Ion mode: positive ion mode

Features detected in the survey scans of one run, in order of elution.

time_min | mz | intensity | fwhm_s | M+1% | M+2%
16.03 | 349.260 | 3.3e1 | 4 | - | -
16.03 | 584.555 | 2.5e1 | 6 | - | -
16.03 | 718.660 | 2.4e1 | 4 | - | -
16.03 | 145.958 | 2.0e1 | 9 | - | -
16.03 | 778.467 | 1.8e1 | 9 | - | -
16.04 | 607.544 | 5.5e1 | 5 | - | -
16.04 | 630.547 | 5.4e1 | 12 | - | -
16.04 | 756.482 | 4.1e1 | 10 | - | -
16.04 | 631.542 | 3.1e1 | 7 | - | -
16.04 | 708.682 | 2.4e1 | 3 | - | -
16.04 | 732.643 | 1.8e1 | 5 | - | -
16.04 | 714.658 | 1.4e1 | 4 | - | -
16.05 | 536.472 | 6.5e1 | 4 | - | -
16.05 | 574.485 | 5.0e1 | 5 | - | -
16.05 | 660.593 | 4.9e1 | 23 | - | -
16.05 | 639.615 | 3.4e1 | 2 | - | -
16.05 | 553.499 | 3.3e1 | 6 | - | -
16.05 | 691.619 | 2.6e1 | 5 | - | -
16.05 | 229.139 | 2.1e1 | 6 | - | -
16.05 | 158.962 | 1.7e1 | 3 | - | -
16.06 | 590.515 | 7.4e1 | 10 | - | -
16.06 | 582.552 | 7.3e1 | 9 | - | -
16.06 | 648.587 | 6.2e1 | 9 | - | -
16.06 | 624.580 | 6.0e1 | 5 | - | -
16.06 | 577.507 | 3.5e1 | 5 | - | -
16.06 | 663.614 | 3.0e1 | 3 | - | -
16.07 | 554.527 | 7.7e1 | 11 | - | -
16.07 | 618.550 | 7.1e1 | 4 | - | -
16.07 | 652.630 | 4.7e1 | 3 | - | -
16.07 | 243.882 | 2.8e1 | 5 | - | -
16.07 | 791.468 | 2.6e1 | 8 | - | -
16.07 | 521.447 | 2.1e1 | 7 | - | -
16.08 | 602.518 | 5.9e1 | 9 | - | -
16.08 | 661.584 | 3.3e1 | 3 | - | -
16.08 | 511.467 | 1.9e1 | 5 | - | -
16.08 | 550.492 | 6.9e1 | 8 | - | -
16.08 | 634.568 | 6.9e1 | 8 | - | -
16.08 | 664.616 | 5.5e1 | 5 | - | -
16.08 | 633.572 | 5.0e1 | 9 | - | -
16.08 | 628.526 | 4.0e1 | 4 | - | -
16.08 | 520.450 | 3.3e1 | 9 | - | -
16.08 | 702.633 | 3.0e1 | 6 | - | -
16.08 | 186.975 | 2.1e1 | 5 | - | -
16.08 | 727.610 | 1.2e1 | 6 | - | -
16.09 | 568.536 | 7.0e1 | 4 | - | -
16.09 | 690.637 | 4.3e1 | 5 | - | -
16.09 | 670.574 | 3.8e1 | 4 | - | -
16.09 | 535.459 | 2.8e1 | 8 | - | -
16.09 | 804.500 | 2.1e1 | 4 | - | -
16.09 | 442.280 | 1.9e1 | 11 | - | -
16.09 | 497.444 | 1.5e1 | 4 | - | -
16.10 | 471.227 | 2.4e1 | 5 | - | -
16.10 | 511.460 | 2.3e1 | 8 | - | -
16.10 | 754.650 | 1.6e1 | 4 | - | -
16.10 | 136.027 | 1.3e1 | 4 | - | -
16.11 | 604.530 | 7.8e1 | 4 | - | -
16.11 | 616.526 | 6.2e1 | 3 | - | -
16.11 | 684.604 | 3.4e1 | 4 | - | -
16.11 | 782.493 | 2.8e1 | 5 | - | -
16.11 | 525.480 | 2.7e1 | 12 | - | -
16.11 | 541.507 | 2.5e1 | 8 | - | -
16.12 | 579.523 | 5.6e1 | 14 | - | -
16.12 | 678.631 | 5.5e1 | 8 | - | -
16.12 | 674.598 | 5.3e1 | 11 | - | -
16.12 | 688.615 | 4.2e1 | 9 | - | -
16.12 | 589.504 | 4.1e1 | 6 | - | -
16.12 | 661.598 | 2.9e1 | 4 | - | -
16.12 | 542.508 | 2.8e1 | 6 | - | -
16.12 | 637.602 | 2.8e1 | 6 | - | -
16.12 | 757.515 | 2.7e1 | 4 | - | -
16.12 | 102.129 | 1.6e1 | 5 | - | -
16.13 | 676.615 | 5.2e1 | 5 | - | -
16.13 | 526.488 | 4.1e1 | 7 | - | -
16.13 | 677.605 | 3.3e1 | 7 | - | -
16.13 | 496.460 | 3.1e1 | 4 | - | -
16.13 | 597.567 | 3.1e1 | 6 | - | -
16.13 | 523.469 | 2.1e1 | 4 | - | -
16.13 | 585.462 | 1.8e1 | 12 | - | -
16.13 | 383.256 | 1.5e1 | 4 | - | -
16.13 | 630.550 | 6.0e1 | 7 | - | -
16.13 | 581.544 | 4.3e1 | 8 | - | -
16.13 | 633.557 | 3.9e1 | 2 | - | -
16.13 | 756.480 | 3.9e1 | 5 | - | -
16.13 | 140.997 | 3.0e1 | 5 | - | -
16.13 | 598.572 | 2.9e1 | 3 | - | -
16.13 | 689.627 | 2.5e1 | 7 | - | -
16.13 | 544.446 | 2.0e1 | 5 | - | -
16.13 | 937.494 | 1.9e1 | 7 | - | -
16.13 | 667.644 | 1.7e1 | 4 | - | -
16.13 | 170.097 | 1.5e1 | 4 | - | -
16.14 | 609.560 | 4.7e1 | 6 | - | -
16.14 | 672.590 | 4.5e1 | 6 | - | -
16.14 | 647.571 | 4.1e1 | 19 | - | -
16.14 | 546.457 | 3.0e1 | 7 | - | -
16.14 | 223.983 | 2.5e1 | 7 | - | -
16.14 | 265.954 | 2.2e1 | 8 | - | -
16.14 | 100.017 | 1.4e1 | 8 | - | -
16.15 | 607.550 | 5.0e1 | 6 | - | -
16.15 | 635.575 | 4.9e1 | 8 | - | -
16.15 | 508.453 | 3.3e1 | 8 | - | -
16.15 | 561.478 | 2.6e1 | 3 | - | -
16.15 | 728.638 | 2.4e1 | 6 | - | -
16.15 | 103.963 | 2.2e1 | 3 | - | -
16.15 | 691.390 | 1.3e1 | 8 | - | -
16.16 | 536.479 | 6.5e1 | 13 | - | -
16.16 | 520.455 | 3.5e1 | 3 | - | -
16.16 | 645.547 | 3.0e1 | 5 | - | -
16.16 | 572.472 | 2.5e1 | 5 | - | -
16.16 | 701.624 | 1.9e1 | 8 | - | -
16.17 | 538.491 | 6.7e1 | 3 | - | -
16.17 | 602.512 | 5.9e1 | 11 | - | -
16.17 | 619.542 | 5.5e1 | 8 | - | -
16.17 | 614.509 | 5.3e1 | 24 | - | -
16.17 | 588.507 | 4.9e1 | 6 | - | -
16.17 | 548.466 | 4.8e1 | 3 | - | -
16.17 | 311.295 | 4.4e1 | 3 | - | -
16.17 | 678.641 | 4.3e1 | 5 | 57 | -
16.17 | 498.479 | 3.5e1 | 5 | - | -
16.17 | 583.546 | 3.2e1 | 5 | - | -
16.17 | 611.576 | 3.2e1 | 7 | - | -
16.17 | 549.483 | 2.8e1 | 5 | - | -
16.17 | 145.951 | 1.8e1 | 2 | - | -
16.18 | 617.534 | 4.4e1 | 11 | - | -
16.18 | 243.881 | 2.0e1 | 3 | - | -
16.18 | 707.676 | 1.8e1 | 3 | - | -
16.19 | 618.544 | 7.5e1 | 10 | - | -
16.19 | 574.490 | 5.3e1 | 7 | - | -
16.19 | 184.981 | 4.5e1 | 6 | - | -
16.19 | 591.526 | 4.0e1 | 9 | - | -
16.19 | 639.609 | 3.1e1 | 5 | - | -
16.19 | 598.563 | 3.0e1 | 4 | - | -
16.19 | 671.578 | 2.3e1 | 7 | - | -
16.19 | 673.581 | 1.9e1 | 6 | - | -
16.19 | 582.550 | 7.4e1 | 27 | - | -
16.19 | 616.531 | 5.6e1 | 13 | - | -
16.19 | 676.617 | 4.8e1 | 3 | - | -
16.19 | 129.991 | 2.3e1 | 12 | - | -
16.19 | 533.445 | 1.7e1 | 5 | - | -
16.20 | 595.550 | 5.3e1 | 7 | - | -
16.20 | 526.502 | 3.8e1 | 7 | - | -
16.20 | 547.468 | 3.0e1 | 3 | - | -
16.20 | 102.095 | 1.9e1 | 4 | - | -
16.20 | 186.142 | 1.5e1 | 8 | - | -
16.20 | 170.093 | 1.3e1 | 6 | - | -
16.21 | 560.481 | 4.6e1 | 4 | - | -
16.21 | 690.623 | 4.4e1 | 6 | - | -
16.22 | 576.507 | 7.3e1 | 25 | - | -
16.22 | 590.523 | 7.0e1 | 8 | - | -
16.22 | 524.477 | 6.3e1 | 12 | - | -
16.22 | 567.521 | 5.1e1 | 28 | - | -
16.22 | 665.628 | 4.0e1 | 7 | - | -
16.22 | 184.985 | 3.7e1 | 3 | - | -
16.22 | 498.467 | 2.7e1 | 6 | - | -
16.22 | 573.477 | 2.6e1 | 4 | - | -
16.22 | 758.684 | 1.6e1 | 5 | - | -
16.22 | 519.424 | 1.5e1 | 7 | - | -
16.23 | 628.535 | 5.4e1 | 9 | - | -
16.23 | 577.502 | 4.3e1 | 6 | - | -
16.23 | 510.458 | 4.1e1 | 5 | - | -
16.23 | 512.477 | 3.4e1 | 5 | - | -
16.23 | 551.501 | 3.1e1 | 3 | - | -
16.23 | 561.461 | 2.6e1 | 5 | - | -
16.23 | 182.956 | 2.0e1 | 4 | - | -
16.24 | 624.593 | 5.7e1 | 15 | - | -
16.24 | 680.644 | 3.8e1 | 4 | - | -
16.24 | 661.577 | 3.6e1 | 8 | - | -
16.24 | 589.496 | 3.3e1 | 6 | - | -
16.24 | 572.481 | 2.9e1 | 5 | - | -
16.24 | 639.482 | 1.4e1 | 5 | - | -
16.24 | 596.566 | 6.5e1 | 9 | - | -
16.24 | 595.543 | 5.0e1 | 5 | - | -
16.24 | 656.561 | 3.4e1 | 5 | - | -
16.24 | 716.629 | 2.9e1 | 6 | - | -
16.24 | 717.622 | 2.2e1 | 3 | - | -
16.25 | 666.625 | 4.8e1 | 7 | - | -
16.25 | 548.482 | 4.2e1 | 4 | - | -
16.25 | 600.511 | 3.8e1 | 7 | - | -
16.25 | 645.555 | 3.3e1 | 6 | - | -
16.25 | 145.956 | 1.6e1 | 7 | - | -
16.26 | 634.099 | 7.1e1 | 3 | - | -
16.26 | 526.489 | 4.8e1 | 8 | - | -
16.26 | 413.242 | 3.6e1 | 8 | - | -
16.26 | 527.505 | 2.0e1 | 6 | - | -
16.26 | 760.680 | 2.0e1 | 7 | - | -
16.26 | 182.964 | 1.8e1 | 4 | - | -
16.27 | 565.509 | 4.2e1 | 7 | - | -
16.27 | 140.999 | 2.0e1 | 4 | - | -
16.27 | 102.087 | 1.7e1 | 4 | - | -
16.27 | 464.392 | 1.7e1 | 3 | - | -
16.28 | 650.605 | 6.3e1 | 12 | - | -
16.28 | 619.548 | 4.6e1 | 7 | - | -
16.28 | 680.633 | 4.5e1 | 7 | - | -
16.28 | 671.576 | 2.6e1 | 12 | - | -
16.28 | 515.347 | 2.2e1 | 6 | - | -
16.28 | 528.510 | 2.1e1 | 2 | - | -
16.28 | 102.133 | 2.0e1 | 7 | - | -
16.28 | 141.992 | 1.6e1 | 5 | - | -
16.28 | 722.548 | 1.5e1 | 4 | - | -
16.29 | 610.572 | 7.5e1 | 16 | - | -
16.29 | 605.534 | 5.9e1 | 5 | - | -
16.29 | 540.515 | 5.8e1 | 7 | - | -
16.29 | 664.620 | 5.6e1 | 10 | - | -
16.29 | 591.516 | 5.0e1 | 13 | - | -
16.29 | 704.645 | 4.6e1 | 8 | - | -
16.29 | 677.630 | 3.4e1 | 4 | - | -
16.29 | 518.430 | 2.1e1 | 8 | - | -
16.29 | 521.449 | 1.8e1 | 5 | - | -
16.29 | 742.635 | 1.8e1 | 4 | - | -
16.30 | 554.519 | 7.0e1 | 6 | - | -
16.30 | 562.490 | 6.2e1 | 10 | - | -
16.30 | 676.609 | 4.6e1 | 3 | - | -
16.30 | 686.601 | 3.6e1 | 6 | 56 | -
16.30 | 215.119 | 2.7e1 | 4 | - | -
16.30 | 629.524 | 2.3e1 | 3 | - | -
16.30 | 598.442 | 1.7e1 | 4 | - | -
16.30 | 620.566 | 7.4e1 | 7 | - | -
16.30 | 648.593 | 5.8e1 | 3 | - | -
16.30 | 674.597 | 4.7e1 | 11 | - | -
16.30 | 621.555 | 4.4e1 | 3 | - | -
16.30 | 652.625 | 4.1e1 | 6 | - | -
16.30 | 702.625 | 3.6e1 | 2 | - | -
16.30 | 688.610 | 3.5e1 | 4 | - | -
16.30 | 523.473 | 2.3e1 | 10 | - | -
16.30 | 507.426 | 2.1e1 | 5 | - | -
16.30 | 147.935 | 1.6e1 | 3 | - | -
16.30 | 470.440 | 1.5e1 | 3 | - | -
16.31 | 568.532 | 7.1e1 | 6 | - | -
16.31 | 579.518 | 5.4e1 | 20 | - | -
16.31 | 609.558 | 5.3e1 | 12 | - | -
16.31 | 727.626 | 1.6e1 | 6 | - | -
16.31 | 927.176 | 1.5e1 | 9 | - | -
16.31 | 149.024 | 1.3e1 | 10 | - | -
16.32 | 568.542 | 7.2e1 | 6 | - | -
16.32 | 184.984 | 3.3e1 | 4 | - | -
16.32 | 573.468 | 2.6e1 | 8 | - | -
16.32 | 927.146 | 1.7e1 | 4 | - | -
16.33 | 552.501 | 7.7e1 | 20 | 47 | -
16.33 | 538.495 | 7.3e1 | 10 | - | -
16.33 | 576.499 | 7.0e1 | 5 | - | -
16.33 | 602.517 | 5.5e1 | 10 | - | -
16.33 | 139.989 | 3.6e1 | 7 | - | -
16.34 | 540.506 | 5.4e1 | 4 | - | -
16.34 | 621.568 | 5.0e1 | 9 | - | -
16.34 | 672.579 | 4.8e1 | 9 | - | -
16.34 | 338.327 | 2.7e1 | 10 | - | -
16.34 | 542.520 | 2.5e1 | 7 | - | -
16.34 | 140.995 | 2.0e1 | 6 | - | -
16.35 | 144.984 | 7.1e1 | 46 | - | -
16.35 | 631.549 | 4.5e1 | 7 | - | -
16.35 | 563.481 | 3.7e1 | 5 | - | -
16.35 | 694.649 | 3.7e1 | 5 | - | -
16.35 | 714.622 | 3.2e1 | 4 | 57 | -
16.35 | 508.448 | 3.1e1 | 6 | - | -
16.35 | 586.471 | 2.9e1 | 4 | - | -
16.35 | 182.183 | 1.9e1 | 4 | - | -
16.35 | 607.551 | 5.5e1 | 10 | - | -
16.35 | 614.517 | 4.3e1 | 8 | - | -
16.35 | 533.441 | 2.2e1 | 5 | - | -
16.35 | 558.451 | 2.2e1 | 4 | - | -
16.35 | 528.508 | 2.2e1 | 3 | - | -
16.35 | 748.694 | 1.8e1 | 7 | - | -
16.35 | 780.496 | 1.5e1 | 4 | - | -
16.35 | 310.291 | 1.5e1 | 4 | - | -
16.36 | 646.576 | 6.5e1 | 44 | - | -
16.36 | 539.499 | 3.3e1 | 3 | - | -
16.36 | 601.499 | 3.1e1 | 4 | - | -
16.36 | 143.962 | 2.9e1 | 11 | - | -
16.36 | 597.581 | 2.7e1 | 4 | - | -
16.36 | 158.966 | 2.4e1 | 6 | - | -
16.36 | 543.418 | 1.4e1 | 3 | - | -
16.37 | 562.491 | 5.9e1 | 11 | - | -
16.37 | 605.525 | 5.8e1 | 6 | - | -
16.37 | 617.514 | 4.9e1 | 5 | - | -
16.37 | 512.480 | 3.8e1 | 7 | - | -
16.37 | 561.473 | 3.2e1 | 6 | - | -
16.37 | 624.144 | 2.9e1 | 4 | - | -
16.37 | 659.563 | 2.8e1 | 4 | - | -
16.37 | 599.482 | 2.7e1 | 7 | - | -
16.38 | 574.484 | 3.9e1 | 10 | - | -
16.38 | 273.162 | 3.4e1 | 9 | - | -
16.38 | 523.465 | 2.8e1 | 5 | - | -
16.38 | 102.095 | 1.7e1 | 7 | - | -
16.38 | 722.693 | 1.4e1 | 7 | - | -
16.39 | 660.586 | 5.7e1 | 15 | - | -
16.39 | 550.497 | 5.6e1 | 4 | - | -
16.39 | 574.497 | 4.2e1 | 6 | - | -
16.39 | 146.983 | 4.2e1 | 29 | - | -
16.39 | 600.504 | 3.7e1 | 3 | - | -
16.39 | 427.269 | 2.6e1 | 7 | - | -
16.39 | 492.415 | 1.7e1 | 7 | - | -
16.40 | 672.591 | 4.4e1 | 7 | - | -
16.40 | 572.477 | 2.7e1 | 4 | - | -
16.40 | 937.490 | 1.7e1 | 5 | - | -
16.40 | 513.484 | 1.5e1 | 5 | - | -
16.40 | 486.467 | 1.3e1 | 8 | - | -
16.40 | 185.109 | 1.3e1 | 2 | - | -
16.41 | 636.590 | 7.4e1 | 22 | - | -
16.41 | 658.580 | 4.4e1 | 6 | - | -
16.41 | 583.552 | 3.8e1 | 3 | - | -
16.41 | 714.630 | 3.1e1 | 7 | 52 | -
16.41 | 587.480 | 3.1e1 | 5 | - | -
16.41 | 719.646 | 2.5e1 | 9 | - | -
16.41 | 641.530 | 2.2e1 | 5 | - | -
16.41 | 703.629 | 1.6e1 | 5 | - | -
16.41 | 538.492 | 5.9e1 | 14 | - | -
16.41 | 658.569 | 4.7e1 | 3 | - | -
16.41 | 534.457 | 4.5e1 | 7 | - | -
16.41 | 413.234 | 2.9e1 | 3 | - | -
16.41 | 558.458 | 2.4e1 | 5 | - | -
16.41 | 129.988 | 2.3e1 | 6 | - | -
16.41 | 515.322 | 2.1e1 | 7 | - | -
16.42 | 648.581 | 7.7e1 | 3 | - | -
16.42 | 638.592 | 6.7e1 | 6 | - | -
16.42 | 596.567 | 6.7e1 | 11 | - | -
16.42 | 660.577 | 5.7e1 | 3 | - | -
16.42 | 441.280 | 4.3e1 | 6 | - | -
16.42 | 569.543 | 3.3e1 | 4 | - | -
16.42 | 716.645 | 3.2e1 | 7 | - | -
16.42 | 613.136 | 2.6e1 | 6 | 49 | -
16.42 | 547.464 | 2.6e1 | 3 | - | -
16.42 | 598.592 | 2.6e1 | 5 | - | -
16.42 | 141.001 | 1.8e1 | 3 | - | -
16.42 | 638.170 | 1.8e1 | 5 | - | -
16.42 | 729.654 | 1.6e1 | 5 | - | -
16.42 | 709.574 | 1.3e1 | 5 | - | -
16.43 | 563.492 | 3.8e1 | 15 | - | -
16.43 | 654.562 | 3.7e1 | 4 | - | -
16.43 | 624.157 | 3.2e1 | 9 | - | -
16.43 | 559.461 | 1.9e1 | 6 | - | -
16.43 | 754.657 | 1.7e1 | 5 | - | -
16.43 | 301.136 | 1.3e1 | 4 | - | -
16.43 | 391.259 | 1.2e1 | 6 | - | -
16.44 | 690.623 | 5.5e1 | 5 | - | -
16.44 | 647.572 | 3.5e1 | 3 | - | -
16.44 | 746.663 | 2.7e1 | 6 | - | -
16.44 | 182.187 | 2.6e1 | 6 | - | -
16.44 | 555.516 | 2.6e1 | 6 | - | -
16.44 | 640.511 | 1.7e1 | 5 | - | -
16.45 | 630.546 | 5.6e1 | 5 | - | -
16.45 | 548.472 | 4.5e1 | 3 | - | -
16.45 | 628.533 | 4.2e1 | 3 | - | -
16.45 | 565.515 | 3.6e1 | 8 | - | -
16.45 | 184.980 | 2.4e1 | 6 | - | -
16.45 | 710.618 | 2.4e1 | 7 | - | -
16.45 | 683.572 | 1.8e1 | 6 | - | -
16.45 | 726.593 | 1.8e1 | 4 | - | -
16.45 | 731.671 | 1.4e1 | 4 | - | -
16.46 | 706.652 | 4.5e1 | 7 | - | -
16.46 | 525.472 | 3.0e1 | 13 | - | -
16.46 | 629.523 | 2.9e1 | 6 | - | -
16.46 | 103.961 | 2.9e1 | 15 | - | -
16.46 | 588.503 | 5.6e1 | 20 | - | -
16.46 | 602.510 | 5.3e1 | 7 | - | -
16.46 | 638.607 | 4.4e1 | 5 | - | -
16.46 | 674.608 | 4.3e1 | 3 | - | -
16.46 | 526.480 | 3.6e1 | 4 | - | -
16.46 | 512.474 | 3.5e1 | 5 | - | -
16.46 | 645.546 | 3.2e1 | 5 | - | -
16.46 | 687.593 | 2.0e1 | 4 | - | -
16.46 | 100.512 | 1.8e1 | 6 | - | -
16.46 | 556.430 | 1.3e1 | 5 | - | -
16.47 | 622.574 | 7.6e1 | 13 | - | -
16.47 | 634.564 | 7.1e1 | 4 | - | -
16.47 | 676.609 | 5.0e1 | 12 | - | -
16.47 | 601.485 | 4.1e1 | 6 | - | -
16.47 | 637.585 | 3.2e1 | 4 | - | -
16.47 | 583.551 | 2.9e1 | 3 | - | -
16.47 | 681.570 | 2.2e1 | 5 | - | -
16.47 | 103.958 | 1.6e1 | 4 | - | -
16.47 | 136.022 | 1.6e1 | 7 | - | -
16.48 | 577.497 | 4.5e1 | 7 | - | -
16.48 | 553.519 | 4.1e1 | 4 | - | -
16.48 | 229.137 | 3.4e1 | 5 | - | -
16.48 | 215.118 | 2.9e1 | 7 | - | -
16.48 | 514.486 | 2.1e1 | 5 | - | -
16.48 | 500.475 | 1.7e1 | 6 | - | -
16.49 | 552.511 | 6.3e1 | 7 | - | -
16.49 | 652.611 | 5.5e1 | 3 | - | -
16.49 | 653.631 | 3.2e1 | 4 | - | -
16.49 | 732.665 | 2.5e1 | 5 | - | -
16.49 | 558.448 | 2.3e1 | 4 | - | -
16.49 | 186.145 | 2.1e1 | 6 | - | -
16.50 | 621.554 | 5.4e1 | 7 | - | -
16.50 | 631.539 | 3.9e1 | 6 | - | -
16.50 | 146.980 | 3.7e1 | 7 | - | -
16.50 | 556.531 | 3.1e1 | 5 | - | -
16.50 | 257.128 | 1.3e1 | 5 | - | -
16.51 | 578.521 | 7.7e1 | 17 | - | -
16.51 | 650.605 | 6.7e1 | 5 | - | -
16.51 | 596.557 | 6.0e1 | 6 | - | -
16.51 | 656.558 | 4.1e1 | 6 | - | -
16.51 | 546.453 | 3.7e1 | 6 | - | -
16.51 | 561.479 | 2.5e1 | 5 | - | -
16.51 | 301.127 | 1.5e1 | 6 | - | -
16.51 | 399.284 | 1.4e1 | 4 | - | -
16.51 | 580.538 | 7.6e1 | 7 | - | -
16.51 | 659.567 | 3.5e1 | 4 | - | -
16.51 | 496.445 | 3.2e1 | 4 | - | -
16.51 | 585.464 | 2.3e1 | 6 | - | -
16.51 | 541.521 | 1.8e1 | 4 | - | -
